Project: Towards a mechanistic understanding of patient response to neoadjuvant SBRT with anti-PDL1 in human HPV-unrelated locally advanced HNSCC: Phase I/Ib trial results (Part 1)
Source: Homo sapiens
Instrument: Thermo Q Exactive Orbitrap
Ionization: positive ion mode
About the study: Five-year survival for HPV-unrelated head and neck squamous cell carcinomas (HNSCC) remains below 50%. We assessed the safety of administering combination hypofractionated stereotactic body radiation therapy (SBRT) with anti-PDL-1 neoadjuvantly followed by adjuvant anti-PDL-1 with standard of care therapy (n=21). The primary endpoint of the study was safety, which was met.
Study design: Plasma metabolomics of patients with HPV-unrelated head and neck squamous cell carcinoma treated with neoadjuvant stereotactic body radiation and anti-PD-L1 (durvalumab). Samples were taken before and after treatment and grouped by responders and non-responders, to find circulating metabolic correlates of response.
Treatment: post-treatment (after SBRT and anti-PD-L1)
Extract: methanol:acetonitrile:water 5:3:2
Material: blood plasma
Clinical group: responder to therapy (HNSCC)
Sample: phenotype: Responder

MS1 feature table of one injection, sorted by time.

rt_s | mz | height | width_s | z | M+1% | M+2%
115 | 268.190 | 2.9e5 | 3 | - | - | -
115 | 129.127 | 2.7e5 | 3 | - | - | -
115 | 144.982 | 2.6e5 | 16 | - | - | -
115 | 729.589 | 2.4e5 | 6 | 1 | 46 | -
115 | 328.248 | 2.2e5 | 2 | - | - | -
115 | 743.346 | 1.7e5 | 2 | - | - | -
115 | 363.218 | 1.7e5 | 3 | - | - | -
115 | 155.047 | 1.4e5 | 2 | - | - | -
115 | 759.635 | 1.4e5 | 5 | - | - | -
115 | 676.546 | 1.3e5 | 9 | - | - | -
115 | 171.076 | 1.2e5 | 7 | - | - | -
115 | 542.323 | 1.1e5 | 5 | - | - | -
115 | 906.530 | 9.5e4 | 2 | - | - | -
115 | 804.550 | 9.5e4 | 5 | - | - | -
115 | 243.159 | 9.3e4 | 2 | - | - | -
115 | 769.592 | 9.1e4 | 11 | - | - | -
115 | 91.055 | 8.0e4 | 3 | - | - | -
115 | 566.321 | 7.8e4 | 4 | - | - | -
115 | 127.075 | 7.0e4 | 4 | - | - | -
115 | 127.016 | 6.6e4 | 2 | - | - | -
115 | 153.127 | 6.2e4 | 4 | - | - | -
115 | 174.149 | 5.1e4 | 2 | - | - | -
115 | 801.618 | 5.0e4 | 5 | - | - | -
115 | 134.060 | 4.8e4 | 4 | - | - | -
116 | 291.180 | 3.8e5 | 4 | 1 | 18 | -
116 | 155.107 | 2.1e5 | 4 | - | - | -
116 | 785.649 | 1.6e5 | 10 | - | - | -
116 | 190.086 | 1.3e5 | 2 | - | - | -
116 | 415.104 | 9.6e4 | 2 | - | - | -
116 | 111.117 | 9.6e4 | 2 | - | - | -
116 | 856.516 | 8.7e4 | 3 | - | - | -
116 | 267.135 | 7.2e4 | 3 | - | - | -
116 | 269.211 | 7.1e4 | 4 | - | - | -
116 | 367.194 | 5.8e4 | 1 | - | - | -
116 | 142.123 | 2.5e5 | 2 | - | - | -
116 | 141.070 | 2.1e5 | 3 | - | - | -
116 | 811.667 | 1.9e5 | 7 | 1 | 51 | -
116 | 372.201 | 1.4e5 | 4 | - | - | -
116 | 83.487 | 1.2e5 | 3 | - | - | -
116 | 125.000 | 1.2e5 | 5 | - | - | -
116 | 226.216 | 1.1e5 | 3 | - | - | -
116 | 319.154 | 1.0e5 | 2 | - | - | -
116 | 814.686 | 9.5e4 | 5 | - | - | -
116 | 340.248 | 8.1e4 | 3 | - | - | -
116 | 211.133 | 7.9e4 | 6 | - | - | -
116 | 787.662 | 6.6e4 | 3 | - | - | -
116 | 124.076 | 6.5e4 | 2 | - | - | -
116 | 187.134 | 6.4e4 | 4 | - | - | -
116 | 790.558 | 5.6e4 | 4 | - | - | -
116 | 200.164 | 4.7e4 | 3 | - | - | -
116 | 299.258 | 4.7e4 | 4 | - | - | -
116 | 381.167 | 1.0e5 | 2 | - | - | -
116 | 426.225 | 8.2e4 | 3 | - | - | -
116 | 347.206 | 7.1e4 | 3 | - | - | -
116 | 511.358 | 4.7e4 | 5 | - | - | -
117 | 226.180 | 3.8e5 | 2 | 1 | 12 | -
117 | 756.553 | 3.7e5 | 9 | - | - | -
117 | 675.543 | 3.6e5 | 9 | - | - | -
117 | 244.191 | 3.3e5 | 2 | - | - | -
117 | 171.149 | 3.0e5 | 5 | - | - | -
117 | 466.316 | 2.9e5 | 2 | 1 | 36 | -
117 | 811.604 | 1.6e5 | 13 | - | - | -
117 | 690.562 | 1.1e5 | 7 | - | - | -
117 | 541.225 | 1.0e5 | 2 | - | - | -
117 | 582.207 | 9.9e4 | 7 | - | - | -
117 | 706.537 | 8.2e4 | 6 | - | - | -
117 | 135.117 | 8.1e4 | 4 | - | - | -
117 | 315.134 | 6.4e4 | 5 | - | - | -
117 | 199.133 | 6.3e4 | 4 | - | - | -
117 | 773.587 | 5.6e4 | 3 | - | - | -
117 | 264.090 | 5.5e4 | 3 | - | - | -
117 | 251.128 | 5.4e4 | 2 | - | - | -
117 | 572.371 | 5.2e4 | 4 | - | - | -
117 | 155.118 | 5.1e4 | 3 | - | - | -
117 | 770.566 | 4.8e4 | 5 | - | - | -
117 | 140.071 | 4.0e4 | 3 | - | - | -
117 | 536.270 | 3.2e5 | 2 | 1 | 25 | -
117 | 457.183 | 2.3e5 | 3 | - | - | -
117 | 519.243 | 1.1e5 | 2 | - | - | -
117 | 255.206 | 1.0e5 | 4 | - | - | -
117 | 257.226 | 8.0e4 | 2 | - | - | -
117 | 392.228 | 5.2e4 | 2 | - | - | -
117 | 329.195 | 4.5e4 | 3 | - | - | -
117 | 264.268 | 9.6e4 | 3 | - | - | -
118 | 223.144 | 4.9e4 | 2 | - | - | -
118 | 514.358 | 4.0e4 | 2 | - | - | -
118 | 94.066 | 3.3e4 | 2 | - | - | -
118 | 83.041 | 7.1e4 | 3 | - | - | -
118 | 112.051 | 3.2e4 | 3 | - | - | -
118 | 205.107 | 2.7e4 | 3 | - | - | -
118 | 223.096 | 3.6e5 | 2 | - | - | -
118 | 275.185 | 3.5e5 | 2 | 1 | 17 | -
118 | 810.599 | 3.5e5 | 11 | - | - | -
118 | 732.553 | 3.4e5 | 10 | 1 | 48 | -
118 | 239.118 | 3.1e5 | 3 | 1 | 22 | -
118 | 342.264 | 2.9e5 | 4 | 1 | 35 | -
118 | 689.558 | 2.7e5 | 7 | - | - | -
118 | 702.562 | 2.6e5 | 7 | - | - | -
118 | 181.086 | 2.6e5 | 2 | - | - | -
118 | 114.074 | 1.9e5 | 2 | - | - | -
118 | 757.556 | 1.7e5 | 9 | - | - | -
118 | 240.232 | 1.6e5 | 3 | - | - | -
118 | 502.292 | 1.3e5 | 7 | - | - | -
118 | 146.980 | 1.3e5 | 14 | - | - | -
118 | 129.091 | 1.1e5 | 3 | - | - | -
118 | 193.122 | 1.1e5 | 2 | - | - | -
118 | 161.132 | 1.1e5 | 2 | - | - | -
118 | 834.599 | 1.0e5 | 4 | 1 | 44 | -
118 | 352.291 | 1.0e5 | 2 | 2 | 53 | -
118 | 342.277 | 1.0e5 | 1 | 2 | 56 | -
118 | 297.167 | 8.3e4 | 2 | - | - | -
118 | 730.537 | 8.2e4 | 2 | - | - | -
118 | 275.149 | 8.1e4 | 3 | - | - | -
118 | 386.290 | 8.1e4 | 3 | - | - | -
118 | 256.190 | 7.9e4 | 2 | - | - | -
118 | 213.142 | 7.4e4 | 7 | - | - | -
118 | 744.553 | 7.3e4 | 5 | - | - | -
118 | 233.153 | 7.3e4 | 1 | - | - | -
118 | 227.200 | 7.2e4 | 4 | - | - | -
118 | 89.069 | 7.0e4 | 4 | - | - | -
118 | 832.584 | 6.6e4 | 3 | - | - | -
118 | 792.589 | 6.2e4 | 4 | - | - | -
118 | 171.102 | 6.1e4 | 4 | - | - | -
118 | 731.602 | 5.7e4 | 3 | - | - | -
118 | 405.151 | 5.5e4 | 3 | - | - | -
118 | 109.023 | 5.3e4 | 3 | - | - | -
118 | 90.508 | 5.1e4 | 2 | - | - | -
118 | 301.285 | 4.9e4 | 3 | - | - | -
118 | 508.340 | 4.8e4 | 3 | - | - | -
118 | 141.127 | 4.7e4 | 4 | - | - | -
118 | 155.143 | 4.7e4 | 3 | - | - | -
118 | 213.148 | 4.7e4 | 2 | - | - | -
118 | 914.558 | 4.6e4 | 3 | - | - | -
118 | 256.263 | 4.6e4 | 2 | - | - | -
118 | 197.154 | 4.4e4 | 3 | - | - | -
118 | 805.553 | 4.3e4 | 3 | - | - | -
118 | 673.527 | 4.2e4 | 2 | - | - | -
118 | 345.191 | 4.2e4 | 3 | - | - | -
118 | 290.269 | 4.1e4 | 2 | - | - | -
118 | 231.138 | 3.9e4 | 4 | - | - | -
118 | 153.066 | 3.8e4 | 3 | - | - | -
118 | 754.536 | 3.7e4 | 3 | - | - | -
118 | 593.157 | 3.7e4 | 2 | - | - | -
118 | 272.258 | 3.5e4 | 3 | - | - | -
118 | 583.208 | 3.4e4 | 2 | - | - | -
118 | 281.247 | 3.3e4 | 6 | - | - | -
118 | 83.076 | 3.3e4 | 5 | - | - | -
118 | 83.045 | 3.2e4 | 4 | - | - | -
118 | 450.321 | 2.8e4 | 2 | - | - | -
119 | 546.353 | 2.6e5 | 12 | 1 | 31 | -
119 | 780.552 | 2.5e5 | 12 | 1 | 54 | -
119 | 768.588 | 2.0e5 | 11 | - | - | -
119 | 548.278 | 1.8e5 | 4 | - | - | -
119 | 365.159 | 1.8e5 | 4 | - | - | -
119 | 105.043 | 1.6e5 | 8 | - | - | -
119 | 156.138 | 1.3e5 | 3 | - | - | -
119 | 480.344 | 1.3e5 | 8 | 1 | 29 | -
119 | 800.614 | 1.3e5 | 3 | - | - | -
119 | 766.573 | 1.1e5 | 6 | 1 | 48 | -
119 | 95.061 | 1.1e5 | 10 | - | - | -
119 | 85.068 | 1.0e5 | 2 | - | - | -
119 | 776.607 | 1.0e5 | 6 | - | - | -
119 | 368.279 | 1.0e5 | 4 | - | - | -
119 | 794.604 | 9.9e4 | 11 | - | - | -
119 | 482.360 | 9.7e4 | 2 | - | - | -
119 | 181.122 | 9.5e4 | 6 | - | - | -
119 | 214.180 | 8.8e4 | 3 | - | - | -
119 | 570.260 | 8.6e4 | 2 | - | - | -
119 | 227.164 | 8.0e4 | 3 | - | - | -
119 | 772.584 | 7.9e4 | 8 | - | - | -
119 | 277.128 | 7.8e4 | 4 | - | - | -
119 | 171.138 | 7.8e4 | 2 | - | - | -
119 | 796.582 | 7.5e4 | 5 | 1 | 47 | -
119 | 217.122 | 6.6e4 | 4 | - | - | -
119 | 470.332 | 5.9e4 | 3 | - | - | -
119 | 209.154 | 5.9e4 | 4 | - | - | -
119 | 594.311 | 5.5e4 | 2 | - | - | -
119 | 207.138 | 5.4e4 | 2 | - | - | -
119 | 329.270 | 5.4e4 | 4 | - | - | -
119 | 746.604 | 5.3e4 | 7 | - | - | -
119 | 99.081 | 4.6e4 | 2 | - | - | -
119 | 506.359 | 4.5e4 | 2 | - | - | -
119 | 311.221 | 4.1e4 | 3 | - | - | -
119 | 98.513 | 3.9e4 | 2 | - | - | -
119 | 746.567 | 3.9e4 | 6 | - | - | -
119 | 168.065 | 3.8e4 | 2 | - | - | -
119 | 677.551 | 3.4e4 | 4 | - | - | -
119 | 727.572 | 2.7e4 | 5 | - | - | -
119 | 185.117 | 2.7e4 | 3 | - | - | -
119 | 158.081 | 1.8e4 | 3 | - | - | -
120 | 331.247 | 2.4e5 | 4 | 1 | 20 | -
120 | 566.305 | 5.9e4 | 3 | - | - | -
120 | 549.280 | 4.0e4 | 3 | - | - | -
120 | 157.050 | 2.4e4 | 3 | - | - | -
120 | 769.557 | 1.7e4 | 8 | - | - | -
120 | 569.256 | 2.5e5 | 4 | - | - | -
120 | 295.226 | 1.9e5 | 5 | 1 | 24 | -
120 | 233.117 | 3.0e4 | 3 | - | - | -
120 | 388.305 | 3.0e4 | 3 | - | - | -
120 | 770.597 | 2.6e4 | 5 | - | - | -
